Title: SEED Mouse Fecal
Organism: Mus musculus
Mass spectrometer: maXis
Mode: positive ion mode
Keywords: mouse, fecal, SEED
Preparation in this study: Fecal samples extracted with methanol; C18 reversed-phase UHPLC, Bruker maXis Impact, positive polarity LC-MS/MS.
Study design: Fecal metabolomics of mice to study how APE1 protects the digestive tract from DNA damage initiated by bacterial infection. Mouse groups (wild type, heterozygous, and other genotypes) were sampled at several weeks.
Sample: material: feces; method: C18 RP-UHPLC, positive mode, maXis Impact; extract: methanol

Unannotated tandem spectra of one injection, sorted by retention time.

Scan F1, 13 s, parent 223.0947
108.962 80.4, 126.972 76.9, 138.972 29.1, 144.983 62.9, 154.969 31.0, 162.994 100.0, 163.995 27.3, 182.963 28.3, 190.988 38.6, 218.983 36.7.

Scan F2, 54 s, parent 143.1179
89.037 7.0, 91.053 26.0, 101.038 11.5, 103.055 9.4, 105.043 7.6, 115.053 7.0, 117.056 13.1, 118.063 10.5, 128.049 100.0, 129.045 10.3.

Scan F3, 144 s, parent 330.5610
84.081 7.6, 162.055 100.0, 163.058 8.8, 202.018 14.7, 220.028 7.6, 238.039 8.2, 246.007 22.2, 264.018 22.9, 268.190 9.1, 282.028 20.3.

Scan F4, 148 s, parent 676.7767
101.060 18.0, 127.039 16.1, 159.065 30.9, 208.062 21.2, 379.036 17.1, 423.030 32.6, 469.034 90.3, 470.036 24.3, 665.289 100.0, 666.292 35.0.

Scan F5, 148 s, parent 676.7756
101.059 19.5, 127.038 11.9, 159.065 28.0, 423.028 11.1, 469.034 36.4, 470.037 10.4, 621.296 9.5, 665.289 100.0, 666.290 33.9, 667.295 8.8.

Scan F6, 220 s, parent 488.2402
108.044 9.0, 120.081 6.7, 122.060 16.9, 126.055 10.7, 138.055 19.6, 166.050 100.0, 167.053 9.8, 170.117 6.6, 295.165 12.4, 488.240 16.9.

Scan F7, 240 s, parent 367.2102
93.070 10.5, 110.071 15.6, 120.080 9.7, 121.101 9.8, 147.081 9.4, 162.093 15.1, 177.138 10.8, 348.216 10.0, 365.189 10.6, 367.211 100.0.

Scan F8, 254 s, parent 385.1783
105.070 6.9, 107.087 6.5, 149.060 13.5, 161.059 7.0, 255.114 13.6, 311.093 10.5, 367.167 6.9, 371.115 10.4, 383.209 11.0, 385.177 100.0.

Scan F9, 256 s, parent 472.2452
124.076 5.0, 168.066 8.0, 180.102 100.0, 181.105 12.3, 303.171 12.5, 333.174 9.3, 347.161 20.6, 351.184 8.5, 369.196 6.2, 451.170 4.3.

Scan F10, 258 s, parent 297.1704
110.060 21.2, 124.075 26.7, 126.089 22.4, 136.076 26.5, 164.071 35.6, 211.123 34.5, 212.129 27.7, 225.140 19.7, 271.143 23.4, 285.159 100.0.

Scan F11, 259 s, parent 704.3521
116.070 17.2, 263.139 33.2, 301.140 18.4, 328.150 32.8, 329.130 15.0, 396.214 36.1, 414.223 100.0, 415.228 30.0, 442.220 35.8, 589.286 21.7.

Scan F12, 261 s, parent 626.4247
227.177 5.2, 263.139 5.0, 298.213 6.8, 327.169 11.9, 466.238 9.6, 467.239 6.8, 541.010 9.0, 623.033 100.0, 624.034 26.2, 626.423 21.5.
